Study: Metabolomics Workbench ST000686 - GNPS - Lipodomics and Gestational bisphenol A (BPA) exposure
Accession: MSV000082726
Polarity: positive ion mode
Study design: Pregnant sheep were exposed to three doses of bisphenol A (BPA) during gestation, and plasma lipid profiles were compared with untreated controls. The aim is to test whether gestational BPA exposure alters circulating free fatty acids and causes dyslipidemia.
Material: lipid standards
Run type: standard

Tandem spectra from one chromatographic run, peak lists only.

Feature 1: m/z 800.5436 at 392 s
{"x": [120.966,222.013,557.510,559.526,579.534,601.519,680.503,681.503,683.511,699.494,740.575,742.585,800.541], "h": [0.01,0.13,0.02,0.01,0.03,0.01,0.01,0.06,0.01,0.02,0.18,0.04,1.00]}

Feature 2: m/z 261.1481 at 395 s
{"x": [98.974,99.979,140.004,158.995,159.034,159.998,160.035,200.061,203.105], "h": [1.00,0.34,0.32,0.13,0.21,0.17,0.24,0.05,0.05]}

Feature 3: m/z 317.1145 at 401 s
{"x": [214.956,238.881,256.964,274.977,299.200,317.115], "h": [0.09,0.07,1.00,0.31,0.19,0.67]}

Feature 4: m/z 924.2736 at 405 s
{"x": [221.083,223.062,266.998,281.050,285.008,297.081,299.060,341.017,355.069,359.028,371.101,415.036,429.088,445.119,503.106,519.138,577.124,593.158,651.142,873.198,889.232,924.270], "h": [0.01,0.02,0.02,0.06,0.01,0.03,0.02,0.08,0.31,0.03,0.30,0.01,0.25,0.17,0.04,0.04,0.01,0.01,0.01,0.01,0.14,1.00]}

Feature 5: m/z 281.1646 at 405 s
{"x": [93.036,95.087,98.981,100.970,121.028,122.032,123.034,149.023,150.026,151.028,206.088,206.108,207.093,248.984], "h": [0.02,0.03,0.02,0.03,0.04,0.04,0.04,0.67,0.82,1.00,0.06,0.03,0.13,0.03]}

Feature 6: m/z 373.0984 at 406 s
{"x": [73.048,74.050,75.047,244.889,247.042,250.971,252.965,267.000,267.994,268.001,268.997,269.981,271.937,283.047,284.269,285.009,285.025,286.898,287.007,296.926,331.949,341.032,355.070,357.069,373.097], "h": [0.11,0.07,0.03,0.03,0.03,0.13,0.11,0.33,0.04,0.07,0.53,0.05,0.04,0.03,0.02,0.05,0.04,0.05,0.20,0.03,0.05,0.08,0.26,1.00,0.47]}

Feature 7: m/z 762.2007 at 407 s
{"x": [184.072,207.033,208.030,223.064,225.060,266.998,268.994,281.050,282.052,283.046,285.011,286.007,297.080,299.063,341.009,342.019,343.016,355.069,356.071,357.068,371.101,372.102,373.099,417.040,429.094,430.092,430.101,431.087,431.105,445.117,447.097,447.121,449.105,661.414,745.481,762.200], "h": [0.14,0.02,0.01,0.03,0.01,0.04,0.01,0.05,0.02,0.03,0.01,0.02,0.01,0.03,0.01,0.01,0.02,0.25,0.11,0.20,0.21,0.12,0.26,0.01,0.02,0.02,0.01,0.07,0.01,0.03,0.01,0.04,0.02,0.01,0.01,1.00]}

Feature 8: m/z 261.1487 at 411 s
{"x": [98.976,99.980,116.984,122.944,141.006,159.031,177.041,201.061], "h": [1.00,0.39,0.23,0.10,0.18,0.22,0.23,0.06]}

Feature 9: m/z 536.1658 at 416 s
{"x": [73.047,147.066,149.044,221.085,223.063,239.099,265.022,281.051,285.024,297.080,299.062,326.966,341.018,344.976,359.029,363.172,399.006,415.038,419.234,420.238,476.299,476.340,503.107,519.137,536.166], "h": [0.02,0.10,0.06,0.05,0.03,0.02,0.03,0.66,0.02,0.02,0.22,0.12,0.10,0.07,0.06,0.01,0.01,0.21,0.02,0.02,0.04,0.02,0.24,0.20,1.00]}

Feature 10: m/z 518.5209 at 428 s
{"x": [82.074,264.268,265.272,266.276,518.521], "h": [0.02,0.52,0.96,0.50,1.00]}

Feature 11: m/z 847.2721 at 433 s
{"x": [264.268,547.498,562.503,563.005,571.510,572.011,844.542,847.275], "h": [0.01,0.01,0.03,0.01,0.36,0.15,0.01,1.00]}

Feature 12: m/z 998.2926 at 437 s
{"x": [221.084,223.063,266.999,281.051,285.010,297.082,299.061,341.018,355.070,359.028,371.102,415.036,429.089,445.121,503.108,519.139,593.156,725.163,741.199,947.224,963.254,998.291], "h": [0.01,0.01,0.02,0.05,0.01,0.01,0.02,0.05,0.20,0.02,0.22,0.01,0.15,0.14,0.08,0.03,0.01,0.01,0.01,0.01,0.13,1.00]}

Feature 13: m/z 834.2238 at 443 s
{"x": [207.031,223.062,266.998,281.050,285.008,297.083,299.063,341.018,355.070,359.028,371.101,429.089,445.121,447.102,503.109,519.135,521.116,651.530,731.430,741.482,774.477,775.530,784.582,834.221], "h": [0.01,0.05,0.03,0.06,0.02,0.03,0.03,0.06,0.29,0.02,0.30,0.11,0.11,0.02,0.02,0.01,0.01,0.01,0.01,0.01,0.02,0.01,0.01,1.00]}

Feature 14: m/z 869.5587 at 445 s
{"x": [579.532,601.517,725.509,784.583,869.561], "h": [0.02,0.05,0.13,0.71,1.00]}

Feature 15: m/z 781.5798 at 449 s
{"x": [357.183,433.275,492.276,492.308,492.345,493.348,511.318,579.534,580.541,646.448,646.951,654.281,722.550,741.479,779.053,781.575], "h": [0.01,0.02,0.01,0.01,0.26,0.03,0.02,0.07,0.02,0.08,0.02,0.03,0.01,0.02,0.01,1.00]}

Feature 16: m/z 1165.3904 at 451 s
{"x": [601.518,725.508,784.582,785.586,1165.380], "h": [0.03,0.07,1.00,0.19,0.48]}

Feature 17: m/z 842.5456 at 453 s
{"x": [579.535,601.516,725.510,784.582,842.542], "h": [0.02,0.06,0.12,0.57,1.00]}

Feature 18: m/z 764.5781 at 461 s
{"x": [102.129,184.073,185.076,186.077,579.535,607.393,663.456], "h": [0.32,1.00,0.29,0.11,0.99,0.04,0.10]}

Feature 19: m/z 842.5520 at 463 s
{"x": [579.533,601.514,725.506,784.581,842.542], "h": [0.03,0.06,0.13,0.60,1.00]}

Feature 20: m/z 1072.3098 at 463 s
{"x": [221.081,223.063,266.995,268.973,281.050,297.080,299.063,341.017,355.068,359.026,371.100,415.034,415.047,429.089,445.120,503.106,519.137,577.126,667.182,784.577,799.180,815.234,1012.408,1015.008,1037.268,1037.319,1042.398,1068.841,1072.306], "h": [0.01,0.01,0.02,0.01,0.06,0.01,0.03,0.05,0.21,0.02,0.17,0.01,0.01,0.12,0.13,0.04,0.02,0.02,0.01,0.02,0.01,0.01,0.01,0.01,0.09,0.01,0.01,0.01,1.00]}

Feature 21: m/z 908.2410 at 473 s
{"x": [207.032,223.066,267.001,281.054,297.084,299.061,341.020,355.070,359.029,371.101,415.040,429.089,445.120,503.104,519.140,521.119,792.540,813.362,905.277,908.240], "h": [0.01,0.03,0.02,0.05,0.03,0.02,0.08,0.20,0.01,0.29,0.01,0.10,0.16,0.02,0.02,0.02,0.02,0.01,0.01,1.00]}

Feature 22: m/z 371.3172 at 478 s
{"x": [73.048,83.049,91.058,101.060,111.045,129.055,147.065,149.047,178.961,241.181,248.988,250.967,252.944,259.191,265.016,265.034,266.998,268.977,281.050,285.011,355.069,356.066,371.321], "h": [0.23,0.02,0.02,0.04,0.04,0.21,0.06,0.04,0.02,0.06,0.04,0.19,0.03,0.05,0.05,0.02,0.76,0.17,0.18,0.29,1.00,0.05,0.18]}

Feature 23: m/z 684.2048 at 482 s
{"x": [73.048,147.065,149.045,207.032,221.084,225.043,239.094,267.000,281.051,285.008,295.103,299.061,324.987,341.018,355.071,359.029,400.984,415.040,429.090,445.122,475.007,489.057,684.204], "h": [0.01,0.01,0.01,0.02,0.05,0.01,0.01,0.02,0.03,0.01,0.02,0.01,0.01,0.18,0.14,0.04,0.02,0.01,0.30,0.01,0.01,0.01,1.00]}

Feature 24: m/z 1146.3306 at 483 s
{"x": [221.083,266.999,281.051,297.082,299.061,341.019,355.071,359.028,371.102,415.039,429.089,445.121,503.108,519.140,577.128,651.147,667.181,1095.260,1111.291,1146.331], "h": [0.01,0.01,0.04,0.01,0.01,0.04,0.16,0.01,0.14,0.01,0.14,0.13,0.05,0.02,0.01,0.01,0.01,0.01,0.11,1.00]}

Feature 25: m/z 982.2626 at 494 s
{"x": [223.062,266.998,281.051,285.008,297.082,299.061,341.016,355.070,359.028,369.912,371.101,415.037,429.089,445.120,503.105,519.135,521.125,593.158,667.165,979.093,982.257], "h": [0.01,0.02,0.05,0.01,0.02,0.02,0.05,0.20,0.02,0.01,0.24,0.01,0.10,0.16,0.02,0.03,0.01,0.01,0.01,0.02,1.00]}

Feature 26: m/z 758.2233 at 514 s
{"x": [147.065,149.045,207.032,221.084,225.042,239.095,266.999,281.052,295.104,299.062,326.966,341.019,355.071,359.030,369.124,415.038,429.090,475.006,503.109,741.195,755.781,758.225], "h": [0.01,0.01,0.01,0.04,0.01,0.01,0.01,0.16,0.01,0.05,0.01,0.07,0.06,0.02,0.01,0.06,0.10,0.01,0.15,0.01,0.01,1.00]}

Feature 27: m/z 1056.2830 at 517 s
{"x": [223.062,266.999,281.051,285.010,297.082,299.060,341.018,355.070,359.029,371.101,415.039,429.089,445.120,503.108,519.139,1052.894,1056.280], "h": [0.01,0.01,0.03,0.01,0.01,0.01,0.04,0.16,0.01,0.20,0.01,0.09,0.12,0.02,0.02,0.01,1.00]}

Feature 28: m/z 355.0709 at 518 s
{"x": [73.047,73.058,165.070,186.998,216.889,234.898,250.971,252.911,259.940,266.998,268.982,277.213,285.007,294.869,294.921,294.949,294.966,295.194,339.041,355.070], "h": [0.10,0.02,0.02,0.02,0.02,0.11,0.14,0.05,0.03,0.65,0.08,0.01,0.18,0.05,0.10,0.01,0.03,0.03,0.03,1.00]}

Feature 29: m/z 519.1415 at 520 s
{"x": [73.047,147.065,149.045,207.031,221.084,223.063,248.987,265.018,281.051,297.089,299.061,326.966,341.019,344.980,355.069,359.029,415.035,503.108,519.140], "h": [0.02,0.14,0.10,0.04,0.12,0.06,0.03,0.07,1.00,0.03,0.33,0.21,0.13,0.08,0.03,0.07,0.28,0.34,0.54]}

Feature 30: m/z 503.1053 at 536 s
{"x": [111.043,147.065,149.043,207.027,221.084,256.966,263.149,265.012,281.052,283.028,299.062,326.964,326.972,338.977,341.014,359.025,415.039,417.774,420.969,424.833,424.879,424.935,442.832,442.895,442.921,443.091,468.379,486.345,503.108], "h": [0.01,0.08,0.03,0.01,0.02,0.07,0.01,0.03,0.49,0.05,0.24,0.07,0.04,0.03,0.05,0.06,0.21,0.03,0.08,0.03,0.03,0.03,0.06,0.05,0.03,0.03,0.03,0.02,1.00]}
